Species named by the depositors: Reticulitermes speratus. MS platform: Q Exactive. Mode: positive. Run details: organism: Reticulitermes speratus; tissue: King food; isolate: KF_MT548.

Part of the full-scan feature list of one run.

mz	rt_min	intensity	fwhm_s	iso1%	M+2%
820.5260	31.80	3.5e4	10	-	-
488.7918	31.80	2.8e4	85	-	-
256.8770	31.80	2.3e4	24	42	-
804.5515	31.80	2.2e4	10	-	-
319.8721	31.80	2.1e4	25	-	-
462.8619	31.80	2.1e4	104	-	-
305.2360	31.83	2.6e4	17	-	-
304.1939	31.85	9.9e4	21	-	-
287.1716	31.85	2.3e4	17	-	-
360.9908	31.87	7.7e4	9	-	-
362.9910	31.87	6.5e4	9	-	-
472.4364	31.87	3.5e4	9	-	-
455.4094	31.87	2.2e4	10	-	-
445.3050	31.92	3.9e4	11	-	-
287.2083	31.92	3.8e4	15	-	-
406.8296	31.92	3.2e4	214	-	-
461.2799	31.92	2.6e4	10	-	-
304.2819	31.98	4.3e4	34	-	-
287.2004	32.01	2.7e4	39	-	-
446.0070	32.01	2.1e4	16	-	-
304.1980	32.09	5.5e4	21	-	-
360.9908	32.11	6.6e4	12	-	-
453.8086	32.11	5.6e4	11	-	-
304.3113	32.11	5.4e4	11	-	-
304.2771	32.11	5.3e4	10	-	-
445.7899	32.14	8.1e4	47	-	-
423.2753	32.14	6.3e4	15	-	-
245.1383	32.14	2.1e4	40	-	-
304.3024	32.17	9.0e4	26	-	-
537.2008	32.17	7.0e4	8	-	-
304.1898	32.17	6.8e4	18	-	-
341.1089	32.17	6.6e4	13	-	-
468.3050	32.17	5.7e4	12	-	-
511.8300	32.17	5.4e4	21	-	-
809.5181	32.17	5.0e4	13	-	-
523.1386	32.17	4.7e4	8	-	-
411.3623	32.17	4.4e4	8	-	-
796.5854	32.17	4.4e4	9	-	-
354.8160	32.17	4.0e4	144	-	-
226.1591	32.17	3.7e4	17	-	-
456.8435	32.17	3.5e4	69	-	-
276.1210	32.17	2.9e4	48	-	-
397.8141	32.17	2.9e4	404	-	-
273.2063	32.17	2.8e4	28	-	-
338.3421	32.17	2.5e4	95	-	-
272.1859	32.17	2.4e4	13	-	-
300.2024	32.17	2.2e4	14	-	-
227.1639	32.17	2.2e4	34	-	-
265.2160	32.17	2.1e4	51	-	-
457.1583	32.21	9.8e4	1370	-	-
563.1646	32.21	6.8e4	8	-	-
640.4474	32.21	6.1e4	22	44	74
415.0367	32.21	4.9e4	8	-	-
793.5452	32.21	4.4e4	8	-	-
299.0617	32.21	3.5e4	10	-	-
533.3412	32.21	3.4e4	21	-	-
422.8037	32.21	3.2e4	32	-	-
341.1720	32.21	3.1e4	21	-	-
908.2591	32.21	2.8e4	33	-	-
287.2714	32.21	2.6e4	23	-	-
443.8129	32.21	2.4e4	22	-	-
357.2357	32.21	2.3e4	21	-	-
440.8688	32.21	2.2e4	45	-	-
290.2311	32.21	2.2e4	29	-	-
243.1592	32.24	2.9e4	33	-	-
423.7769	32.24	2.6e4	20	-	-
223.1329	32.24	2.2e4	21	-	-
388.2540	32.27	2.8e4	26	-	-
222.1125	32.27	2.4e4	19	-	-
343.1646	32.27	2.3e4	30	-	-
305.2687	32.34	3.5e4	32	-	-
778.4788	32.38	7.1e4	10	-	-
572.5253	32.38	4.6e4	9	-	-
763.5089	32.38	3.3e4	10	-	-
800.4607	32.38	3.1e4	8	-	-
360.9906	32.41	9.2e4	8	-	-
268.8545	32.41	9.0e4	13	-	-
404.8297	32.41	7.4e4	9	-	-
388.8562	32.41	6.2e4	29	-	-
352.8158	32.41	4.2e4	15	-	-
236.9076	32.41	4.0e4	8	-	-
472.8176	32.41	3.7e4	38	-	-
243.0429	32.41	3.6e4	8	-	-
420.8038	32.41	3.3e4	10	-	-
421.8202	32.41	2.6e4	30	-	-
287.2083	32.44	4.1e4	19	-	-
379.2491	32.44	2.3e4	44	-	-
304.3080	32.47	7.4e4	5	-	-
368.3888	32.47	3.8e4	9	-	-
304.2923	32.47	3.6e4	35	-	-
304.3169	32.47	2.4e4	21	-	-
287.2430	32.47	2.4e4	10	-	-
510.4884	32.53	3.8e4	9	-	-
447.3963	32.58	4.0e4	50	-	-
465.3341	32.58	2.6e4	22	-	-
266.8417	32.58	2.1e4	46	-	-
661.5278	32.62	4.9e4	6	-	-
690.5059	32.66	3.2e4	11	-	-
287.1694	32.66	2.2e4	35	-	-
423.7769	32.66	2.2e4	53	-	-
